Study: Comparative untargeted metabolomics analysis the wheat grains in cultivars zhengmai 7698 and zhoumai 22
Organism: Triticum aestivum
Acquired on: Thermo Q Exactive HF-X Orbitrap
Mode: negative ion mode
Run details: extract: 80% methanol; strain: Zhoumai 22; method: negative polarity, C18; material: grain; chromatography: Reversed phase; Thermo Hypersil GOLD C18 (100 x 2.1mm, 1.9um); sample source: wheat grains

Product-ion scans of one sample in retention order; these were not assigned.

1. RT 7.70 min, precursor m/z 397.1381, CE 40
strong (>30%): 167.087 214.005 397.139
medium (5-30%): 90.933 96.959 300.995
weak (<5%): 123.918 139.891 146.924 192.930 252.990 290.990 351.177 356.997 377.006 381.110

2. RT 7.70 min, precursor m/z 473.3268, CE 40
strong (>30%): 300.984 473.332
medium (5-30%): 61.008 62.078 109.066 112.985 141.950 266.788 269.215 273.007 326.993 337.203 453.008

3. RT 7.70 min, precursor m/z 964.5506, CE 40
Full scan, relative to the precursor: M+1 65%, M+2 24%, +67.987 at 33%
strong (>30%): 300.971 301.015 710.023
medium (5-30%): 112.985 157.995 220.177 710.144

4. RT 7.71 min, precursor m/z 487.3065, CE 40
strong (>30%): 300.993
medium (5-30%): 443.323

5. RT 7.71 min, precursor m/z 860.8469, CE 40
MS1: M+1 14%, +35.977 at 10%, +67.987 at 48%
strong (>30%): 215.776 300.995
medium (5-30%): 73.011 77.025 126.968

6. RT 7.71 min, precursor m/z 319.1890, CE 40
strong (>30%): 319.189
medium (5-30%): 112.984 114.989 251.205 271.171 278.990 298.998 300.981
weak (<5%): 214.995 250.995 252.780 259.004 273.188 290.990

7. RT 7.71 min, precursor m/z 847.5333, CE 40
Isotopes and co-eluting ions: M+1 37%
strong (>30%): 301.001
medium (5-30%): 76.996 78.958 116.113 364.168 546.143 710.137 710.257

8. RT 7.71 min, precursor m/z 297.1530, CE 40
strong (>30%): 183.011 235.207 256.988 276.990 279.196
medium (5-30%): 92.928 102.137 102.957 132.981 149.010 160.978 190.993 197.030 228.969 228.993 248.997 249.197 253.218

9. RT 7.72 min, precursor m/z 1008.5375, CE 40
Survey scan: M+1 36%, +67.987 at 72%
strong (>30%): 94.061 220.861 300.966 301.022 311.367 899.244

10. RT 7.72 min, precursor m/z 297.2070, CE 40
strong (>30%): 235.207 297.211
medium (5-30%): 92.927 102.956 132.981 149.009 160.975 183.011 197.030 228.992 256.982 276.994 279.197
weak (<5%): 65.926 114.067 116.986 166.925 188.996 190.993 228.968 248.999 279.228

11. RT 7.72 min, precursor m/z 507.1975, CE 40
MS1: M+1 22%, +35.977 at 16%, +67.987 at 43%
strong (>30%): 214.249 300.975 439.217 507.197
medium (5-30%): 56.082 132.951 166.926 174.957 301.017 414.967 421.202

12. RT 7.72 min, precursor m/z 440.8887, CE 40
strong (>30%): 146.960 174.955 214.994 304.914
medium (5-30%): 173.096 176.044 214.968 300.987 373.163 379.417 420.991

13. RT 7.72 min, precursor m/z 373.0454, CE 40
strong (>30%): 91.022 146.960 174.955 216.928 304.912 305.178 357.015
medium (5-30%): 59.954 74.990 110.975 115.852 159.003 208.979 216.901 225.010 228.991 236.952 248.999 264.990 269.006 301.002 301.221 312.992 333.000 352.990 358.996 367.665

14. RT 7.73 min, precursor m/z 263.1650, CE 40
strong (>30%): 219.175 263.165
medium (5-30%): 194.989 202.994 214.995 216.900 216.940 223.002 242.991 243.012
weak (<5%): 78.959 143.867 166.993 195.067 205.770

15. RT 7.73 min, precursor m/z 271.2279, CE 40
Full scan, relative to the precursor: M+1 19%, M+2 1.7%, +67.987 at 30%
strong (>30%): 271.228
weak (<5%): 204.991 215.831 215.857 225.223 250.996 253.218 269.213

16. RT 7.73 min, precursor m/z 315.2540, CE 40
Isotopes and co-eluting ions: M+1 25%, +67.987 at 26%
strong (>30%): 110.975 178.950 297.243
medium (5-30%): 51.964 98.876 112.108 127.113 141.129 150.954 171.104 178.964 228.991 234.982 247.174 247.211 266.990 268.763 271.131 274.996 294.986 300.973 313.243

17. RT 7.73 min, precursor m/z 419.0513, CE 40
strong (>30%): 300.983
medium (5-30%): 55.063 61.027 93.084 158.973 364.052 378.992 398.997

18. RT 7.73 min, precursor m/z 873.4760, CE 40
strong (>30%): 300.996
medium (5-30%): 65.078 73.877 710.113

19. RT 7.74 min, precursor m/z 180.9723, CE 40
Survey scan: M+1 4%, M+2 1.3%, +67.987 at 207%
strong (>30%): 112.984
weak (<5%): 59.013 71.013 89.023 101.025 149.008

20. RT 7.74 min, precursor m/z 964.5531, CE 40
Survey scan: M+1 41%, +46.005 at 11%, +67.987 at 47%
strong (>30%): 300.989
medium (5-30%): 113.028 219.124 343.257 361.284 709.659 709.777 740.195

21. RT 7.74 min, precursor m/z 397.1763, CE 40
strong (>30%): 167.087
medium (5-30%): 90.933 102.956 146.923 151.056 192.929 205.160 229.043 300.966 301.006 351.171 356.982 376.988 381.108
weak (<5%): 52.027 78.958 88.922 96.959 128.016 276.286 290.986 316.984 329.186 336.994

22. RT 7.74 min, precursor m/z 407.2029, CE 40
strong (>30%): 112.984 213.973 213.999 271.228 300.981 339.216
medium (5-30%): 97.912 260.121 326.991 339.259 387.001 389.284 394.051

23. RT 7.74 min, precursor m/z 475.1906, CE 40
strong (>30%): 112.984 271.227 300.975 339.217 357.318 359.333 413.344
medium (5-30%): 190.088 293.165 367.250 395.333 470.439

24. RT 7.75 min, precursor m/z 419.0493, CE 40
strong (>30%): 195.877 255.007 300.977 301.012 378.988 398.995

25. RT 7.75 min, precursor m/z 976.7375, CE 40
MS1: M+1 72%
strong (>30%): 216.189 255.237 279.233 976.739
medium (5-30%): 78.959 97.985 300.997 596.597 667.940

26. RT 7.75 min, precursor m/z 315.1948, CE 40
strong (>30%): 110.975 315.199
medium (5-30%): 150.955 178.947 178.965 297.244 301.001
weak (<5%): 86.039 93.034 121.066 141.129 155.109 226.996 228.991 247.002 247.210 247.946 266.989 294.984 297.188 304.057 313.241

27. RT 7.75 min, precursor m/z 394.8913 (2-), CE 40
strong (>30%): 102.948 146.938 190.927 300.991
medium (5-30%): 62.528 108.941 116.025 116.071 122.196 159.096 174.957 258.303 258.918 314.988 355.004 384.962 652.906 710.098 728.601 739.693

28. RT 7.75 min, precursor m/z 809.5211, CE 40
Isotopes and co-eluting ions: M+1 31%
strong (>30%): 169.166 300.985 301.042 496.057 756.025
medium (5-30%): 143.965 198.093 384.101 511.033

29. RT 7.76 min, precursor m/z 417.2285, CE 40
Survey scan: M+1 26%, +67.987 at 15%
strong (>30%): 373.239 417.229
medium (5-30%): 98.001 301.217
weak (<5%): 56.987 99.009 110.072 216.992 242.001 278.036 300.971 301.004 376.990 397.005

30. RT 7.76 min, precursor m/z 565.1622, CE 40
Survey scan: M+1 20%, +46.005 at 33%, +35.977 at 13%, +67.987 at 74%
strong (>30%): 112.984 300.970 301.013
medium (5-30%): 81.974 89.024 157.012 180.973 213.103 292.989 293.216 315.194 361.205
